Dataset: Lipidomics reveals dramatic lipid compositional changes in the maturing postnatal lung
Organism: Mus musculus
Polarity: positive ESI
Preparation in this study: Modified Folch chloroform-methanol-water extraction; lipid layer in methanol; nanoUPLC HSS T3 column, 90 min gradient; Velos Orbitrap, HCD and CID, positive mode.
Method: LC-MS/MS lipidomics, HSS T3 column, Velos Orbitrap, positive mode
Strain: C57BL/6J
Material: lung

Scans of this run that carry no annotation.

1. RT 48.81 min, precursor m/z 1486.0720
50-100%:
730.5330; 756.5274
10-50%:
744.5883; 770.5023
0-10%:
731.5054; 757.3431; 913.6597; 939.7159; 1427.0259

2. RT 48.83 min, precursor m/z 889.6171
50-100%:
629.5985; 704.6517
10-50%:
627.7029; 628.5261; 831.6696; 871.6993
0-10%:
341.3194; 342.3787; 343.2818; 344.2939; 703.7522; 706.5146; 830.8834; 872.6744

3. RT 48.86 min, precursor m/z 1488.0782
50-100%:
730.5765; 731.5204; 732.5246; 756.5610; 757.5438; 758.5688
10-50%:
745.6708; 771.6290
0-10%:
744.5998; 746.5753; 770.5913; 772.4989; 940.5930; 1429.0063

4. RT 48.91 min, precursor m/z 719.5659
50-100%:
184.0334
10-50%:
185.0105; 702.5546
0-10%:
359.3029; 362.2510

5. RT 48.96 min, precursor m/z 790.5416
50-100%:
605.5608
10-50%:
603.5591; 604.6148
0-10%:
184.0272; 606.2977; 649.5182

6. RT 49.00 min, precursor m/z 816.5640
50-100%:
631.5815
10-50%:
184.0771; 628.6587; 629.5541; 630.5662; 758.6567
0-10%:
185.0656; 546.4794; 627.5835; 632.5490; 675.6088; 757.6421; 798.5778; 799.5974

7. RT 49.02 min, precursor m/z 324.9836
50-100%:
307.1925
10-50%:
139.1499; 226.1841; 237.2926; 254.0756; 267.1745; 275.2606
0-10%:
97.0545; 213.0396; 239.0504; 259.1353; 261.1833; 264.2150; 289.2397

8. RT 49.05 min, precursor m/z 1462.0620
50-100%:
730.5443; 731.5162; 732.5376
10-50%:
745.6428
0-10%:
705.5500; 706.6052; 744.6086; 746.5154; 756.7246; 757.6550; 758.5150; 914.6399; 915.6045; 1402.9619

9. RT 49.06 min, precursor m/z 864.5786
50-100%:
184.0024
10-50%:
184.9999; 680.5714
0-10%:
554.4285; 555.4387; 679.5845; 681.5129; 682.5261; 847.7190

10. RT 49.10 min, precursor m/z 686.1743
50-100%:
355.0678
10-50%:
184.0721; 223.0622; 225.0413; 281.0493; 285.0080; 299.0599; 359.0262; 429.0855
0-10%:
149.0429; 221.0811; 297.0812; 341.0160; 371.1006

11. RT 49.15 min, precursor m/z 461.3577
50-100%:
445.2017
10-50%:
99.0516; 289.3048; 307.1625; 429.0215; 446.0301
0-10%:
155.1552; 321.0909; 332.4107

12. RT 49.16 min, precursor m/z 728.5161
50-100%:
183.9931
0-10%:
339.2243; 340.2330; 398.3494; 399.4180; 400.3243; 587.5591; 710.4814

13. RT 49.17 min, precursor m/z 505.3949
50-100%:
487.3908
10-50%:
165.1301; 184.1241; 341.2086; 445.3784; 447.4645; 460.4018; 488.4059; 489.1650
0-10%:
266.2567; 417.1787; 463.4911; 469.3061; 490.2259

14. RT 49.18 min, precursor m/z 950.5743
50-100%:
652.5688; 756.6554; 932.7676
10-50%:
508.4447; 522.6416; 651.8151; 674.6569; 730.5964; 876.7710; 890.5500; 891.8120; 892.6003; 918.7063; 933.5996

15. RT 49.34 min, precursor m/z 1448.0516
50-100%:
718.4854; 730.5050
10-50%:
692.4880; 732.5615; 744.5242; 756.5459
0-10%:
706.5557; 719.3928; 731.4305; 901.6354; 913.6182; 1389.0172

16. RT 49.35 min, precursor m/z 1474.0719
50-100%:
718.5375; 756.5689
10-50%:
732.5400; 770.5505
0-10%:
717.7146; 719.3754; 757.6414; 901.6879; 939.5773; 1414.9812

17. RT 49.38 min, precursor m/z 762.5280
50-100%:
577.5206; 621.5208
10-50%:
184.0208
0-10%:
550.4346; 578.1893; 744.5416

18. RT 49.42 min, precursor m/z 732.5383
50-100%:
184.0312
10-50%:
185.0563; 186.0576

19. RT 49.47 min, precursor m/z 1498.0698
50-100%:
718.5236; 780.5646
10-50%:
794.5764
0-10%:
732.5889; 742.6234; 781.4611; 901.6592; 963.6346; 1439.0171

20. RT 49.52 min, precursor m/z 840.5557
50-100%:
655.5765
10-50%:
653.5764; 654.6143
0-10%:
656.4722

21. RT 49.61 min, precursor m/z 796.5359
50-100%:
184.0008; 778.5140
10-50%:
613.5317; 736.4678; 737.4987
0-10%:
197.9958; 389.2289; 478.2667; 496.3856; 611.5461; 612.5032; 655.5561; 738.5940; 779.4766

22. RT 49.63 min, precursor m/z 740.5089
50-100%:
184.0722
10-50%:
146.9809; 557.4505
0-10%:
124.9993; 535.4679; 681.4434

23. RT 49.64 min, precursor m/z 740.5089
50-100%:
599.4973
10-50%:
183.9703; 598.5767; 681.4347
0-10%:
557.4475; 597.5042; 600.2209

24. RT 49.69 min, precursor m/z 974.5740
50-100%:
780.5743
10-50%:
791.4200; 894.5288; 914.4839; 956.5697
0-10%:
622.6232; 688.7037; 770.4673; 788.5334; 839.4532; 874.7225; 915.7570; 916.6523; 931.8871

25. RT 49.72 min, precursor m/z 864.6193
50-100%:
679.5685
10-50%:
183.9974; 806.6254
0-10%:
554.4032; 608.4637; 680.7692; 681.6080; 804.6185; 846.4988

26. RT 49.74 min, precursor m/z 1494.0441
50-100%:
730.6550; 737.7594; 738.5989; 764.5396; 782.6215; 806.6208
10-50%:
714.6405; 756.6369; 757.7626; 776.5683; 780.5981; 790.6476; 871.6772; 1435.0780

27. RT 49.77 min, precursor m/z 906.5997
50-100%:
184.1880; 429.1504; 645.6927; 646.6367; 846.7321; 888.5181
10-50%:
355.2333; 502.4585; 625.4568; 634.4149; 647.4656; 831.5741; 847.6421; 889.7893

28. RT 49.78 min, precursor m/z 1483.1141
50-100%:
703.5656; 780.5586; 963.5851
10-50%:
794.5344
0-10%:
717.6095; 781.2727; 883.7126; 964.4034

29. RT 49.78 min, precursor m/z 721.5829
50-100%:
184.0130
10-50%:
184.9876; 704.4250
0-10%:
693.1418

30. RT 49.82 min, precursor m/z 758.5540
50-100%:
184.0475
10-50%:
185.0105; 185.9906

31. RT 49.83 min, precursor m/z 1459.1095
50-100%:
703.5498; 756.5517; 939.5803
0-10%:
717.5840; 770.5533

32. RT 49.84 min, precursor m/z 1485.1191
50-100%:
703.5705; 782.5797; 965.6088
10-50%:
704.5890; 705.5594; 780.5534; 781.5844; 963.5737; 964.5955
0-10%:
717.7608; 718.6938; 795.6060; 796.6165; 966.3195

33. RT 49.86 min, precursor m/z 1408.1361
50-100%:
703.5948; 704.5723; 705.5694; 887.6097; 888.6086
10-50%:
886.6045
0-10%:
686.5521; 718.6566; 719.5306

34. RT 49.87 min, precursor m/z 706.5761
50-100%:
184.0722
10-50%:
185.0758; 186.0764
0-10%:
124.9992; 187.0799

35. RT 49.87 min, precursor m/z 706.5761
50-100%:
184.0309
10-50%:
185.0015; 186.0341; 688.5891
0-10%:
186.9931; 687.7076

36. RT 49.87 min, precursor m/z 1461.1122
50-100%:
184.0721
10-50%:
124.9991; 185.0756
0-10%:
98.9837; 186.0760

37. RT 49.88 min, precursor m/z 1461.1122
50-100%:
704.5668; 757.5646; 758.5682; 940.6536; 941.6344
10-50%:
703.5370; 705.6350; 756.6321; 771.6179; 939.6403
0-10%:
770.6478; 772.5642; 881.7594; 942.7668

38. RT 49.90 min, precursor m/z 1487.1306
50-100%:
704.6172; 783.5844; 784.5806; 966.6461; 967.6475
10-50%:
703.6760; 705.6044; 782.5783; 965.5094
0-10%:
730.4822; 756.6462; 757.5723; 781.6079; 797.6104

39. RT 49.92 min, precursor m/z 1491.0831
50-100%:
703.5719; 788.6016; 971.5494
10-50%:
735.5719; 912.7179; 1131.4436
0-10%:
707.6033; 708.5851; 723.1221; 770.6354; 783.5495; 797.5822; 968.8491; 1367.8895

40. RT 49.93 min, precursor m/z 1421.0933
50-100%:
703.6063; 704.6144; 718.5308; 719.5984; 901.5968; 902.6290
0-10%:
685.5995; 686.6644; 732.6373; 733.6309; 886.7299

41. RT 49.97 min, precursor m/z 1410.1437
50-100%:
704.5905; 705.5812; 706.5789; 888.6526; 889.6505; 890.6412
10-50%:
703.6311; 707.5645; 887.7135
0-10%:
687.4684; 719.6884; 720.6259; 721.5707; 886.6030

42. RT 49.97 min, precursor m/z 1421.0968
50-100%:
703.5846; 718.5508; 901.5610
0-10%:
685.6802; 704.5384; 717.6040; 732.6469; 1362.0111

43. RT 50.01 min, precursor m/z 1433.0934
50-100%:
703.5747; 730.5117; 913.5681
10-50%:
744.5802
0-10%:
717.6473; 914.4729

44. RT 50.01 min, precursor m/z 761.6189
50-100%:
184.0447; 621.5565; 743.5586
10-50%:
185.0934; 502.3012; 503.3685; 576.7326; 599.5745; 620.5938; 622.6840; 702.3992; 725.5568; 731.7223; 732.6010

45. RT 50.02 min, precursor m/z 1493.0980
50-100%:
790.5768
10-50%:
703.5565; 973.5919
0-10%:
704.6926; 717.5790; 788.4963; 789.6603; 804.6871; 971.6871; 972.8278

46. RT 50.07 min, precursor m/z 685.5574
50-100%:
184.0240; 626.5010
10-50%:
502.5217
0-10%:
264.3175; 516.5286; 627.4594

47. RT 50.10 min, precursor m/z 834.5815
50-100%:
184.0202
10-50%:
185.0383; 649.5836
0-10%:
186.0138; 521.3987; 747.5376; 816.5920

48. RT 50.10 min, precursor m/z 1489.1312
50-100%:
184.0720
10-50%:
185.0757; 186.0762
0-10%:
124.9990

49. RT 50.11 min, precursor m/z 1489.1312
50-100%:
705.5679; 706.5647; 783.6083; 784.6006; 785.5844; 967.6445; 968.6189; 969.6072
10-50%:
703.5304; 704.5959; 707.5751; 782.5908; 786.5601; 966.6549

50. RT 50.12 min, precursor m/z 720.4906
50-100%:
336.1720
10-50%:
184.0298; 385.2455; 702.5072
0-10%:
184.9883; 238.2164; 336.8181; 537.5601; 661.5352

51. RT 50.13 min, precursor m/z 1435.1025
50-100%:
704.5737; 731.5603; 914.6250; 915.6525
10-50%:
703.6211; 705.6022; 730.5898; 732.5403; 913.6235
0-10%:
717.6766; 744.6063; 745.6415; 746.5941; 1376.1315

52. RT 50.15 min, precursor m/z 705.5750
50-100%:
184.0720
10-50%:
185.0755; 186.0762
0-10%:
124.9990

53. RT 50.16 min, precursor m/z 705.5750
50-100%:
184.0179
10-50%:
185.0086; 186.0016; 687.5616

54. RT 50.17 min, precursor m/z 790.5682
50-100%:
183.9914
10-50%:
605.5277; 649.4959
0-10%:
480.3356; 603.6576; 604.5802; 606.4363; 607.5511; 647.5812; 648.5550; 731.5773; 772.5763; 790.5616

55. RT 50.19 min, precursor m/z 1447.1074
50-100%:
703.5803; 744.5735; 927.5850
0-10%:
717.6939; 758.5914; 928.5767

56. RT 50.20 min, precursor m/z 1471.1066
50-100%:
703.6294; 768.5367; 951.5925
0-10%:
685.6497; 717.5992; 769.2916; 782.5983

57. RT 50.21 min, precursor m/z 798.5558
50-100%:
184.0560; 780.5787
10-50%:
613.5754
0-10%:
518.4093; 520.3861; 615.5664; 657.5334; 738.5498; 739.4907; 779.7734; 781.4858

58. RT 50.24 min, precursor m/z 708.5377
50-100%:
184.0723
10-50%:
185.0758; 186.0765
0-10%:
124.9992

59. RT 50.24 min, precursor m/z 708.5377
50-100%:
184.0512
10-50%:
185.0515; 186.0560

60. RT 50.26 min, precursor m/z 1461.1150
50-100%:
706.5588; 707.5615; 756.5996; 757.5701
10-50%:
720.5778; 721.5794; 770.5848; 771.5681; 1404.1091
0-10%:
719.5870; 758.4218; 890.7006; 939.5858; 940.6737

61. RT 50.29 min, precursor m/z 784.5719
50-100%:
183.9753
10-50%:
184.9486; 186.0321

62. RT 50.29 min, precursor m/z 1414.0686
50-100%:
706.5870; 707.5793; 708.5467
10-50%:
721.5865
0-10%:
709.3151; 720.5546; 722.5771; 889.6023; 890.6016; 891.6260; 1354.9993

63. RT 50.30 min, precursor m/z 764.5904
50-100%:
623.4984; 706.5348
10-50%:
184.0160
0-10%:
579.5931; 624.4752

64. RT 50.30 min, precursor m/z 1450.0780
50-100%:
706.5182; 744.5308
10-50%:
720.5490; 758.5645
0-10%:
745.4792; 746.5811; 889.6387; 927.5702; 929.6318; 1391.0360

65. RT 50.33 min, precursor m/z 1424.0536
50-100%:
706.5440; 718.5472
10-50%:
720.5571; 732.5670
0-10%:
719.4684; 889.5730; 901.6536; 1070.5784; 1071.3495; 1365.1300

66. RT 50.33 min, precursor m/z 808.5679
50-100%:
184.0639
10-50%:
185.1226; 623.5810; 649.7799; 790.5768
0-10%:
186.0839; 373.3095; 421.3829; 422.3393; 476.3020; 482.2768; 564.5704; 710.5118; 760.4509

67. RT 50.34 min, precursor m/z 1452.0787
50-100%:
706.5217; 707.5214; 744.5390; 745.5490; 746.5413
10-50%:
708.4872; 721.5883; 759.5696; 1393.0447
0-10%:
720.6096; 758.5657; 760.5922; 891.7214; 929.6116

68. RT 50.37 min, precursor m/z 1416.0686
50-100%:
184.0719
10-50%:
185.0755; 186.0763
0-10%:
124.9989

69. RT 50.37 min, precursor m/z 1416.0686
50-100%:
707.5634; 708.5540; 709.5519
10-50%:
706.5669; 710.6433; 722.5739
0-10%:
720.7814; 721.5801; 723.5482; 724.5643; 891.5878; 892.6917; 893.5895; 1357.1321

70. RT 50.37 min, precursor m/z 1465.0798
50-100%:
707.5897; 708.5565; 757.5843; 758.6787
10-50%:
706.6355; 709.5820; 722.6440; 756.6060; 759.6022; 772.6678; 1405.9501
0-10%:
721.6724; 771.6876; 773.6840

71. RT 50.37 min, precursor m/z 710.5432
50-100%:
184.0720
10-50%:
185.0756; 186.0763; 187.0799
0-10%:
124.9991; 188.0809

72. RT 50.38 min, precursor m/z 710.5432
50-100%:
184.0202; 185.0000; 186.0215
10-50%:
187.0097
0-10%:
188.0912

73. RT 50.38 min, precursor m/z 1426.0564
50-100%:
706.5518; 707.5895; 719.5459; 720.5150
10-50%:
708.5679; 718.5302; 721.5475; 732.5330; 733.5703
0-10%:
722.6852; 734.7186; 891.6819; 1072.1896; 1367.0552

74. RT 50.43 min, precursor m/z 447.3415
50-100%:
141.0786; 289.0802
10-50%:
85.1152; 99.1061; 307.1487; 429.3988
0-10%:
148.9873; 430.3894; 431.2159

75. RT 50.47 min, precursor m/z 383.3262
50-100%:
365.2961
10-50%:
271.1966; 355.3952
0-10%:
175.0389; 189.1242; 203.0550; 211.1819; 217.1878; 229.2793; 239.1656; 243.2336; 247.2439; 253.1670; 257.1283

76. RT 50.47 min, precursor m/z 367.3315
50-100%:
145.1230; 159.1159; 213.1058; 241.2368; 255.2564
10-50%:
147.0773; 161.1378; 173.1000; 201.2016; 227.1766; 271.2797; 283.2990; 311.3519; 349.2488

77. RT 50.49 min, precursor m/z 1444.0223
50-100%:
1090.6273
10-50%:
706.6044; 738.4840; 740.5535; 829.5210; 889.7786; 924.6176; 1070.8319; 1071.4644; 1426.0077
0-10%:
707.2493; 720.8026; 1326.0049; 1327.8020

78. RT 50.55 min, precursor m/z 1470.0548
50-100%:
706.6350; 764.5912
10-50%:
720.5463; 778.5827
0-10%:
751.5281; 763.5668; 889.4830; 963.2632; 1116.7844; 1410.9049; 1424.0658; 1452.5477

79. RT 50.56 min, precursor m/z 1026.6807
50-100%:
540.5422
10-50%:
522.5502; 702.5413; 864.6083; 1008.7113

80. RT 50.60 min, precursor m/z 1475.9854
50-100%:
706.6646; 769.5750
10-50%:
707.6398; 708.8152; 718.8118; 719.5836; 720.5062; 745.5187; 757.6014; 768.5349; 770.5793; 1331.9886; 1353.3159; 1458.2974

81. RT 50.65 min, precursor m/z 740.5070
50-100%:
599.4827
10-50%:
184.0191; 598.5247
0-10%:
597.4809; 600.0948

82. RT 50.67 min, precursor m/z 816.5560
50-100%:
631.5497
10-50%:
629.5901; 630.6178; 675.5220
0-10%:
183.9982; 632.1553; 798.6351

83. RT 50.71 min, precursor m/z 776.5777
50-100%:
184.0049; 591.5350; 635.4967; 758.5657
0-10%:
496.4426; 733.4070

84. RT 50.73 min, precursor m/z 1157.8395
50-100%:
452.2691; 706.5051
10-50%:
707.4872; 720.6223
0-10%:
453.3208; 466.3655; 635.2686; 889.6710; 1098.8887

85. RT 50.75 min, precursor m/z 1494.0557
50-100%:
789.6056
10-50%:
706.6035; 707.5423; 788.6407; 1103.5435; 1266.7954; 1421.0817; 1435.0027; 1435.9536
0-10%:
669.4651; 728.5495; 764.6246; 841.7089; 1192.8816

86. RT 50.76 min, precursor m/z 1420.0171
50-100%:
706.5964; 714.5522
10-50%:
720.6384
0-10%:
708.7692; 709.5479; 713.4730; 715.5225; 728.5632; 730.5756; 889.1029; 889.7332; 1067.3705; 1236.7935; 1360.8850

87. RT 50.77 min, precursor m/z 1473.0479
50-100%:
766.5645; 767.5673
10-50%:
706.5958; 707.5920; 708.6085; 721.7670; 728.5124; 729.5422; 764.5210; 765.6636; 780.6820; 1119.7253; 1414.0215
0-10%:
757.6040

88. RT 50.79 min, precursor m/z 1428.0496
50-100%:
706.5773; 722.5525
10-50%:
707.5242; 708.5625; 720.6067; 721.6006
0-10%:
709.6423; 719.5513; 734.5684; 735.6176; 736.5928; 889.6844; 905.7144; 1369.1362

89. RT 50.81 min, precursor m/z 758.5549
50-100%:
183.9961
10-50%:
184.9837; 185.9975

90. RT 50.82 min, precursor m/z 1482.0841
50-100%:
706.5551; 707.5593; 776.5939; 777.5923
10-50%:
721.5222; 790.6385; 791.6594; 963.6215
0-10%:
703.5946; 720.6637; 780.6503; 889.6420; 960.7737; 1424.1337

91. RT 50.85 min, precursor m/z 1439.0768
50-100%:
706.5505; 707.5514; 732.5242; 733.5356
10-50%:
708.5420; 709.5354; 720.5469; 721.6031; 730.5331; 731.5365; 746.5967; 747.5536; 889.6267; 1380.0769
